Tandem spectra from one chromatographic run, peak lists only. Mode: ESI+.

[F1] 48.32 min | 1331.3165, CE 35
Ion m/z,INTENSITY
1300.3052,999
944.1107,727
789.5542,501
1277.7803,500
1129.3193,385
1017.6605,384
1002.3848,308
847.1541,300
1156.4246,276

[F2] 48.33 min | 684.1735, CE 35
Ion m/z,INTENSITY
301.1176,999
302.1426,852
551.1648,832
303.1551,767
550.1606,266
552.1836,237
304.1613,169
597.2338,124
549.1778,122
286.0951,102

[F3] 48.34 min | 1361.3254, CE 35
Ion m/z,INTENSITY
1107.8186,999

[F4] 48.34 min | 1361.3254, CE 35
Ion m/z,INTENSITY
675.3561,999
1318.9680,275

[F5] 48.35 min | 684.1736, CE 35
Ion m/z,INTENSITY
301.0934,999
302.1448,906
551.2256,778
303.1121,722
550.2913,313
552.2937,235
549.2801,149
597.1176,145
304.1800,126
287.1176,74

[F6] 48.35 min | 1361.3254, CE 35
Ion m/z,INTENSITY
1276.8606,999
995.2451,950
1233.4800,582
1170.7563,569
1235.2942,519
862.3529,383
1318.8613,353
1134.5902,297
1058.6724,278
1052.6810,217

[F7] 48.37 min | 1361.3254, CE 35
Ion m/z,INTENSITY
1313.3118,999
1271.3282,656
1213.3397,538
1159.7028,389
1344.3604,248
580.1718,154
1092.3306,58

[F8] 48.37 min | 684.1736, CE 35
Ion m/z,INTENSITY
301.0762,999
302.1036,925
551.2093,839
303.1270,793
552.2630,268
550.1992,237
304.1454,153
549.2000,132
597.1827,129
286.0733,103

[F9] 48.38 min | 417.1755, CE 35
Ion m/z,INTENSITY
253.1467,999
252.1262,832
270.1964,725
271.2693,602
399.2130,168
373.3150,152
403.3821,83
211.2160,77
147.0984,62
356.8820,50

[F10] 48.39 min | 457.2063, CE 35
Ion m/z,INTENSITY
439.0732,999
191.1600,400
209.1717,309
421.0980,239
305.1475,198
438.3568,177
413.1991,93
403.1776,60
395.0819,44
295.2783,38

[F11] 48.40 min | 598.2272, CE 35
Ion m/z,INTENSITY
434.3205,999
416.2535,299
252.2038,172
270.1311,146
452.3107,146
554.3417,42

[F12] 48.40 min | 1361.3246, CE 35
Ion m/z,INTENSITY
1034.1764,999
1200.2656,757
433.4055,592
682.5776,537
798.3850,329
794.5168,278
916.7065,274
1346.7556,239
1134.1830,198
648.3904,115

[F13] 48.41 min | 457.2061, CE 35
Ion m/z,INTENSITY
439.0206,999
191.0975,300
421.0510,254
209.0152,190
305.0915,76
413.1804,63
133.0251,53
377.0479,40
437.7474,22
403.2117,21

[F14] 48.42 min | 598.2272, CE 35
Ion m/z,INTENSITY
434.2615,999
416.3148,330
252.1917,197
270.1353,146
452.2791,139
554.3954,41
455.1580,23
210.1511,22
408.3260,21

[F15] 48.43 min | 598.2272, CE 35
Ion m/z,INTENSITY
434.2615,999
416.2227,290
435.3426,201
252.0584,179
270.1726,107
452.3063,104
417.2800,71
554.4301,41
453.2419,35
455.1346,33

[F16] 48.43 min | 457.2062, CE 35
Ion m/z,INTENSITY
439.2115,999
191.0440,272
421.0272,221
208.9851,211
413.2875,196
305.1493,181
438.3175,156
133.0863,68
447.8959,47
379.1687,31

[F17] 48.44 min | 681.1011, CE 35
Ion m/z,INTENSITY
301.0800,999
549.1690,462
286.1188,100
595.1141,65
463.1251,54
505.1245,26
531.2034,23

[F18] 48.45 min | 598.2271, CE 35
Ion m/z,INTENSITY
434.2086,999
416.3272,327
252.0775,218
270.2135,150
452.2557,122
554.4503,32
455.1570,26

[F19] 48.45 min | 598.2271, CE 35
Ion m/z,INTENSITY
434.2385,999
416.2416,301
435.2315,208
252.1353,194
452.2366,137
270.1616,131
417.3350,60
554.4090,41
455.2155,32
253.1746,27

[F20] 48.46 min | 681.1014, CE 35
Ion m/z,INTENSITY
301.1031,999
549.1848,465
286.1737,90
595.2173,69
463.1102,51
505.1138,40
258.1399,30

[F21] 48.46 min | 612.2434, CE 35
Ion m/z,INTENSITY
448.2798,999
430.2715,156
466.3456,60
284.1730,42
568.4214,40
455.2327,33

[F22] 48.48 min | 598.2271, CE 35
Ion m/z,INTENSITY
434.2683,999
416.2452,306
252.1091,212
435.3718,191
270.1523,120
452.2212,109
417.2175,63
455.2693,43
554.3293,35
253.1699,23

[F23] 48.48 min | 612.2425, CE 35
Ion m/z,INTENSITY
448.3395,999
430.3465,141
568.4905,93
466.3763,83
284.2270,51
266.2100,24
455.2620,23

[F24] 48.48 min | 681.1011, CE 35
Ion m/z,INTENSITY
301.0647,999
549.1486,441
286.2027,73
595.1942,69
463.1611,49
505.1826,31
258.0569,31

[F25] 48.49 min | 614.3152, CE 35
Ion m/z,INTENSITY
449.3391,999
448.2697,365
569.4542,121
450.3795,93
467.3817,79
431.4794,77
456.1837,48
595.2034,46
570.4607,40
466.4489,27

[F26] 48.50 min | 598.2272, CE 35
Ion m/z,INTENSITY
435.2064,999
434.2629,392
417.2446,291
436.2326,154
252.1203,127
416.2160,120
453.2880,112
253.1529,112
270.1912,105
271.2178,81

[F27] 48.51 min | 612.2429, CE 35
Ion m/z,INTENSITY
448.3161,999
430.2910,160
568.4448,90
466.3615,67
284.2473,51
455.1668,41
266.2104,21

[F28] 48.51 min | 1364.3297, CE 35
Ion m/z,INTENSITY
1330.8501,999
1225.0646,621
990.5668,463
612.7834,218
1277.0378,161
1342.1001,150

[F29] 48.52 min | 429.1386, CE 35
Ion m/z,INTENSITY
411.3296,999
247.1361,471
392.9504,391
205.0436,359
289.0162,319
306.9856,313
223.1199,223
249.0766,221
385.3231,204
181.2208,185

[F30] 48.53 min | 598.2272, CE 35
Ion m/z,INTENSITY
435.2667,999
434.2014,441
417.2505,226
436.2510,155
252.0877,152
416.2774,135
253.2457,114
270.1647,97
453.3130,89
271.1833,75

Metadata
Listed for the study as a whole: Petroselinum crispum, blank sample
MS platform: LTQ-FT (Thermo Fisher Scientific)
Run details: cultivar: Paramount; tissue: shoot; organism: Petroselinum crispum; treatment: cultivation shelf grown
Project: LC-MS analysis of parsley
